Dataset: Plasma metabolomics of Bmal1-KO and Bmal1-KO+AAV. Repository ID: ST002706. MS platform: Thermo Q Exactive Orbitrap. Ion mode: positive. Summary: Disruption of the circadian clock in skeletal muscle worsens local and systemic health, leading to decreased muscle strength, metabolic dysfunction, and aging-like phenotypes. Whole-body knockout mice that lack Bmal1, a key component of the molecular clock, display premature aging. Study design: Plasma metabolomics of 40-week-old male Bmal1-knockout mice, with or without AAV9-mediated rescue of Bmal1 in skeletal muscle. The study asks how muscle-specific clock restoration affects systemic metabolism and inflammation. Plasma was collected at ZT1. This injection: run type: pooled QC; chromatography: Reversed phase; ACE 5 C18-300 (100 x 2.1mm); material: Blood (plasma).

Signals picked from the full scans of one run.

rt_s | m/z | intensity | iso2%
610 | 125.053 | 5.3e4 | -
610 | 221.114 | 8.4e4 | -
610 | 222.037 | 3.3e4 | -
610 | 200.164 | 2.9e4 | -
611 | 191.104 | 6.2e4 | -
611 | 81.521 | 3.6e5 | -
611 | 212.164 | 6.7e4 | -
611 | 244.190 | 5.3e4 | -
611 | 230.174 | 8.9e4 | -
612 | 252.156 | 2.9e4 | -
613 | 216.195 | 6.2e4 | -
613 | 238.177 | 4.1e4 | -
613 | 255.122 | 6.9e4 | -
613 | 119.086 | 6.5e4 | -
613 | 128.115 | 3.0e4 | -
614 | 123.117 | 1.6e5 | -
614 | 209.114 | 1.2e5 | -
614 | 133.101 | 7.4e4 | -
614 | 90.507 | 5.6e4 | -
614 | 199.132 | 1.6e5 | -
614 | 361.190 | 4.4e4 | -
614 | 201.094 | 3.9e4 | -
615 | 216.159 | 7.0e4 | -
615 | 162.076 | 6.8e4 | -
617 | 352.192 | 6.9e4 | -
617 | 237.109 | 6.4e4 | -
617 | 260.185 | 4.2e4 | -
617 | 269.208 | 5.7e4 | -
617 | 247.226 | 3.1e4 | -
618 | 229.216 | 8.1e4 | -
618 | 225.111 | 5.0e4 | -
619 | 241.143 | 5.0e4 | -
619 | 223.131 | 5.2e4 | -
620 | 232.154 | 5.8e4 | -
620 | 162.076 | 6.1e4 | -
620 | 197.117 | 1.1e5 | -
620 | 241.177 | 8.2e4 | -
620 | 219.195 | 8.0e4 | -
621 | 251.091 | 4.3e4 | -
622 | 81.521 | 3.6e5 | -
623 | 191.164 | 3.1e5 | -
623 | 213.146 | 2.6e5 | -
623 | 236.221 | 3.9e4 | -
625 | 193.120 | 1.6e5 | -
625 | 188.164 | 6.3e4 | -
625 | 216.195 | 4.4e4 | -
626 | 245.210 | 3.6e4 | -
633 | 81.521 | 3.4e5 | -
633 | 193.120 | 1.1e5 | -
633 | 251.162 | 6.9e4 | -
634 | 237.147 | 1.0e5 | -
634 | 188.164 | 3.1e4 | -
635 | 173.153 | 5.4e4 | -
636 | 81.521 | 3.4e5 | -
637 | 217.143 | 3.1e5 | -
637 | 199.132 | 1.9e5 | -
637 | 169.075 | 3.3e4 | -
637 | 144.138 | 4.1e4 | -
638 | 90.507 | 4.8e4 | -
638 | 241.179 | 3.2e4 | -
639 | 81.521 | 3.3e5 | -
639 | 251.125 | 5.5e4 | -
639 | 229.143 | 1.9e5 | -
640 | 123.080 | 2.8e5 | -
640 | 181.122 | 1.3e5 | -
640 | 203.091 | 1.9e5 | -
640 | 322.185 | 1.5e5 | -
640 | 157.050 | 9.7e4 | -
640 | 294.154 | 8.3e4 | -
640 | 237.109 | 7.3e4 | -
640 | 167.143 | 1.3e5 | -
640 | 315.083 | 1.1e5 | -
640 | 260.185 | 3.0e4 | -
641 | 149.132 | 4.9e4 | -
641 | 267.192 | 1.2e5 | -
641 | 227.200 | 1.4e5 | -
641 | 81.521 | 3.4e5 | -
641 | 215.164 | 1.1e5 | -
643 | 266.172 | 1.7e5 | -
643 | 289.248 | 3.2e4 | -
644 | 246.169 | 5.4e4 | -
644 | 193.120 | 9.3e4 | -
644 | 311.145 | 5.2e4 | -
644 | 211.132 | 8.7e4 | -
645 | 427.265 | 5.5e4 | -
648 | 230.174 | 7.9e4 | -
648 | 258.205 | 3.2e4 | -
648 | 227.163 | 2.2e5 | -
648 | 247.226 | 4.0e4 | -
649 | 98.014 | 1.2e5 | -
649 | 91.505 | 4.9e4 | -
649 | 157.045 | 2.9e4 | -
650 | 111.519 | 3.2e5 | -
650 | 109.522 | 2.1e5 | -
650 | 95.044 | 2.0e5 | -
650 | 94.546 | 1.9e5 | -
650 | 91.028 | 1.5e5 | -
650 | 223.988 | 1.5e5 | -
650 | 100.011 | 1.4e5 | -
650 | 184.985 | 1.3e5 | -
650 | 73.532 | 1.2e5 | -
650 | 169.977 | 1.1e5 | -
650 | 104.030 | 1.0e5 | -
650 | 131.533 | 8.7e4 | -
650 | 113.017 | 8.5e4 | -
650 | 104.107 | 8.4e4 | -
650 | 111.522 | 7.5e4 | -
650 | 128.951 | 7.2e4 | -
650 | 112.520 | 5.4e4 | -
650 | 92.523 | 5.2e4 | -
650 | 200.972 | 5.2e4 | -
650 | 186.980 | 5.1e4 | -
650 | 114.017 | 4.2e4 | -
650 | 132.531 | 3.9e4 | -
650 | 139.988 | 3.8e4 | -
650 | 82.023 | 3.8e4 | -
650 | 156.990 | 3.6e4 | -
650 | 166.086 | 3.5e4 | -
650 | 181.988 | 2.8e4 | -
650 | 109.042 | 2.8e4 | -
650 | 255.158 | 5.9e4 | -
650 | 102.533 | 5.7e4 | -
650 | 214.179 | 4.1e4 | -
651 | 191.164 | 6.1e4 | -
652 | 130.966 | 2.9e5 | -
652 | 90.507 | 8.5e4 | -
652 | 186.956 | 8.5e4 | -
652 | 130.521 | 5.8e4 | -
652 | 169.997 | 5.1e4 | -
652 | 156.966 | 5.0e4 | -
652 | 89.071 | 4.2e4 | -
652 | 227.982 | 3.7e4 | -
652 | 197.992 | 3.6e4 | -
652 | 108.023 | 2.9e4 | -
652 | 103.032 | 3.1e4 | -
652 | 167.070 | 7.7e4 | -
653 | 97.065 | 6.7e4 | -
653 | 215.127 | 8.7e4 | -
653 | 123.049 | 5.6e4 | -
653 | 114.558 | 5.6e4 | -
653 | 205.143 | 4.3e4 | -
653 | 236.161 | 3.1e4 | -
654 | 205.195 | 3.6e4 | -
655 | 223.130 | 1.1e5 | -
655 | 166.112 | 3.2e4 | -
655 | 189.148 | 2.8e4 | -
656 | 159.138 | 3.0e4 | -
657 | 235.130 | 9.6e4 | -
657 | 213.148 | 1.9e5 | -
657 | 258.206 | 3.9e4 | -
657 | 153.032 | 3.7e4 | -
658 | 268.224 | 1.3e5 | -
658 | 197.117 | 8.9e4 | -
658 | 151.111 | 2.1e5 | -
658 | 109.065 | 1.2e5 | -
659 | 219.137 | 3.0e4 | -
659 | 327.140 | 1.1e5 | -
659 | 343.114 | 5.1e4 | -
660 | 199.132 | 1.4e5 | -
660 | 202.216 | 2.5e5 | -
660 | 216.159 | 5.2e4 | -
660 | 221.114 | 4.8e4 | -
662 | 226.951 | 4.0e4 | -
662 | 220.934 | 3.2e4 | -
662 | 201.148 | 1.5e5 | -
663 | 203.052 | 8.1e4 | -
664 | 126.555 | 2.2e5 | -
664 | 147.067 | 1.5e5 | -
664 | 131.084 | 4.3e4 | -
664 | 255.064 | 3.5e4 | -
664 | 135.560 | 2.8e5 | -
664 | 507.264 | 1.2e5 | -
664 | 311.127 | 7.0e4 | -
664 | 277.211 | 6.7e4 | -
664 | 529.246 | 6.0e4 | -
664 | 344.103 | 4.0e4 | -
664 | 115.047 | 3.7e4 | -
664 | 136.061 | 3.6e4 | -
665 | 276.117 | 2.0e5 | -
665 | 199.107 | 1.0e5 | -
665 | 127.571 | 8.3e4 | -
665 | 124.052 | 5.8e4 | -
665 | 139.079 | 3.2e4 | -
665 | 352.153 | 3.9e4 | -
665 | 187.169 | 4.8e4 | -
666 | 169.122 | 3.4e5 | -
666 | 249.205 | 6.2e4 | -
667 | 261.109 | 1.2e5 | -
667 | 139.018 | 5.0e4 | -
667 | 97.992 | 3.6e4 | -
667 | 118.065 | 2.8e4 | -
667 | 353.229 | 1.2e5 | -
667 | 215.110 | 6.4e4 | -
667 | 295.226 | 2.8e5 | -
667 | 313.236 | 9.4e4 | -
667 | 262.237 | 1.0e5 | -
669 | 133.101 | 9.5e4 | -
669 | 176.083 | 4.2e4 | -
669 | 149.132 | 4.2e4 | -
670 | 213.148 | 2.5e5 | -
